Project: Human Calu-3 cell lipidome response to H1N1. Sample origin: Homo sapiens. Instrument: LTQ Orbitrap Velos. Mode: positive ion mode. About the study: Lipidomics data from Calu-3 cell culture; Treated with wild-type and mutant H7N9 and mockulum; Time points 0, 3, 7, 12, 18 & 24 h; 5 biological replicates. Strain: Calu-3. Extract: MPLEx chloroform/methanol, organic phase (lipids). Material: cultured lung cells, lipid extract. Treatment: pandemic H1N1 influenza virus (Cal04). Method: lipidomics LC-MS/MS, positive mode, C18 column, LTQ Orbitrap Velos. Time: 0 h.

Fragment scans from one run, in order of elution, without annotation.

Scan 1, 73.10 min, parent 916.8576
|mz|norm. int.|
|:-:|:-:|
|900.072|100|
|898.911|46|
|825.180|37|
|804.690|25|
|770.028|25|
|643.709|57|
|632.949|29|
|617.681|44|
|603.657|33|
|546.497|30|

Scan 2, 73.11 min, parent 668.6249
|mz|norm. int.|
|:-:|:-:|
|651.695|38|
|650.620|100|
|642.931|25|
|637.002|43|
|608.374|28|
|551.061|32|
|550.238|24|
|542.273|54|
|536.369|41|
|528.810|25|

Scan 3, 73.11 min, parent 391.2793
|mz|norm. int.|
|:-:|:-:|
|373.255|97|
|355.276|22|
|337.301|22|
|335.145|31|
|317.375|22|
|279.287|100|
|195.105|53|
|177.143|21|
|167.070|58|
|149.014|87|

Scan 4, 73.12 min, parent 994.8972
|mz|norm. int.|
|:-:|:-:|
|908.906|8|
|819.020|9|
|642.968|48|
|624.958|28|
|623.957|10|
|476.539|6|
|401.991|9|
|400.991|100|
|399.990|11|
|316.899|29|

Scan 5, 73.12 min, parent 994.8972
|mz|norm. int.|
|:-:|:-:|
|978.036|100|
|977.389|40|
|713.854|14|
|712.639|13|
|711.724|29|
|709.808|16|
|649.758|14|
|648.766|39|
|627.673|22|
|626.586|13|

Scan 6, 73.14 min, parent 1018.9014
|mz|norm. int.|
|:-:|:-:|
|1002.077|79|
|1001.233|39|
|761.729|12|
|737.633|16|
|736.737|18|
|735.640|44|
|733.744|18|
|719.684|16|
|673.685|100|
|651.683|33|

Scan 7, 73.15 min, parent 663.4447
|mz|norm. int.|
|:-:|:-:|
|607.418|100|
|551.393|18|

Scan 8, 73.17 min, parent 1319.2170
|mz|norm. int.|
|:-:|:-:|
|1303.051|45|
|1302.372|53|
|1301.612|100|
|1283.813|48|
|1266.492|27|
|1218.269|28|
|1176.268|26|
|714.936|25|
|713.683|22|
|637.845|32|

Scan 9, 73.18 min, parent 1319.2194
|mz|norm. int.|
|:-:|:-:|
|1301.309|76|
|1300.432|100|
|1284.502|36|
|1275.170|92|
|1272.621|32|
|1259.322|60|
|1231.568|84|
|982.880|32|
|893.794|34|
|884.661|41|

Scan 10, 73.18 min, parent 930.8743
|mz|norm. int.|
|:-:|:-:|
|773.555|9|
|631.556|100|
|605.536|9|
|603.524|59|
|265.250|14|
|184.070|23|
|135.115|13|
|121.100|14|
|109.100|15|
|95.084|25|

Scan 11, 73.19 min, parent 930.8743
|mz|norm. int.|
|:-:|:-:|
|913.878|100|
|912.833|86|
|886.392|50|
|872.784|25|
|869.205|22|
|709.335|32|
|631.694|65|
|615.475|22|
|603.653|26|
|574.497|39|

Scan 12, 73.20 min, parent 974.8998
|mz|norm. int.|
|:-:|:-:|
|702.639|17|
|676.622|28|
|149.130|16|
|135.115|32|
|123.115|32|
|121.099|32|
|111.115|26|
|109.100|66|
|97.100|57|
|95.084|100|

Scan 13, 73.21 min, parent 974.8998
|mz|norm. int.|
|:-:|:-:|
|958.935|63|
|702.797|63|
|701.761|26|
|676.685|100|
|675.707|46|
|662.781|24|
|592.593|44|
|591.659|32|
|578.548|48|
|577.577|29|

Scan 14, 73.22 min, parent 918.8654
|mz|norm. int.|
|:-:|:-:|
|902.613|33|
|901.875|100|
|885.085|27|
|879.098|25|
|863.411|64|
|861.842|31|
|860.796|25|
|737.509|24|
|733.944|24|
|637.725|32|

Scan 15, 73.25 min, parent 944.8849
|mz|norm. int.|
|:-:|:-:|
|928.128|37|
|927.275|100|
|926.346|30|
|884.712|26|
|645.787|22|
|633.609|29|
|631.698|19|
|617.636|33|
|603.510|25|
|406.119|23|

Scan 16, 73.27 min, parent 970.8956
|mz|norm. int.|
|:-:|:-:|
|962.158|14|
|954.012|100|
|953.172|66|
|951.987|20|
|935.886|24|
|915.117|12|
|910.981|42|
|858.813|17|
|687.739|22|
|631.574|12|

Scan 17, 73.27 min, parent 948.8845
|mz|norm. int.|
|:-:|:-:|
|677.635|23|
|675.618|100|
|663.620|23|
|661.602|25|
|649.603|83|
|577.510|45|
|563.494|44|
|109.100|30|
|97.100|23|
|95.084|43|

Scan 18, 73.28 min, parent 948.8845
|mz|norm. int.|
|:-:|:-:|
|931.115|59|
|695.746|59|
|667.716|93|
|666.692|53|
|665.691|100|
|649.752|81|
|616.515|47|
|615.727|96|
|611.593|52|
|563.670|77|

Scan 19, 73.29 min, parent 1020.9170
|mz|norm. int.|
|:-:|:-:|
|1004.027|100|
|1002.896|18|
|738.747|4|
|737.698|7|
|721.694|13|
|673.745|32|
|663.732|17|
|645.858|4|
|611.688|4|

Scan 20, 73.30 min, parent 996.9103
|mz|norm. int.|
|:-:|:-:|
|966.159|16|
|904.910|17|
|861.030|16|
|745.502|100|
|507.474|16|
|493.226|22|
|351.048|18|
|341.657|18|
|109.100|17|
|95.084|33|

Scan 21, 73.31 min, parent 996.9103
|mz|norm. int.|
|:-:|:-:|
|979.963|100|
|979.081|30|
|978.078|11|
|961.457|6|
|936.979|5|
|936.086|4|
|722.754|6|
|674.798|7|
|649.726|18|
|648.617|10|

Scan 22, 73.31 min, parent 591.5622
|mz|norm. int.|
|:-:|:-:|
|430.947|21|
|265.249|13|
|149.130|15|
|135.115|24|
|123.115|21|
|121.099|22|
|111.115|51|
|109.100|41|
|97.100|100|
|95.084|58|

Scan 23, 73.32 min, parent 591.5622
|mz|norm. int.|
|:-:|:-:|
|574.510|100|
|573.669|56|
|335.368|45|
|317.359|17|
|311.262|18|
|309.358|44|
|281.226|23|
|247.295|23|
|225.212|24|
|183.219|23|

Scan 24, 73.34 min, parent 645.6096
|mz|norm. int.|
|:-:|:-:|
|645.609|18|
|149.130|6|
|135.115|10|
|125.131|15|
|123.115|10|
|121.099|11|
|111.115|54|
|109.100|22|
|97.100|100|
|95.084|31|

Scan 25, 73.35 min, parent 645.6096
|mz|norm. int.|
|:-:|:-:|
|627.674|16|
|391.357|25|
|389.440|8|
|373.438|14|
|363.330|100|
|345.386|62|
|317.365|8|
|307.289|21|
|205.208|10|
|149.162|11|

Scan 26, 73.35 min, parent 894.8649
|mz|norm. int.|
|:-:|:-:|
|877.938|100|
|876.945|21|
|649.761|18|
|621.691|53|
|620.678|48|
|595.707|14|
|594.631|14|
|593.708|10|
|567.746|9|
|566.743|19|

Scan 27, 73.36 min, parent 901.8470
|mz|norm. int.|
|:-:|:-:|
|257.244|67|
|184.071|27|
|149.130|20|
|135.115|23|
|123.115|22|
|121.099|21|
|111.115|62|
|109.100|39|
|97.100|100|
|95.084|55|

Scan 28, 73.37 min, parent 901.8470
|mz|norm. int.|
|:-:|:-:|
|884.076|6|
|673.755|14|
|659.625|12|
|647.569|15|
|645.688|100|
|644.868|5|
|619.744|92|
|591.686|14|
|589.636|6|
|563.653|25|

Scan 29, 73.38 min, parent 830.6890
|mz|norm. int.|
|:-:|:-:|
|814.893|6|
|813.839|19|
|813.066|17|
|810.930|9|
|802.428|6|
|684.958|6|
|680.149|6|
|578.624|8|
|354.420|7|
|184.051|100|

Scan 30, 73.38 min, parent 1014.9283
|mz|norm. int.|
|:-:|:-:|
|716.653|26|
|715.651|100|
|687.619|35|
|631.557|33|
|603.526|48|
|265.249|25|
|121.100|15|
|109.100|20|
|97.100|16|
|95.084|27|
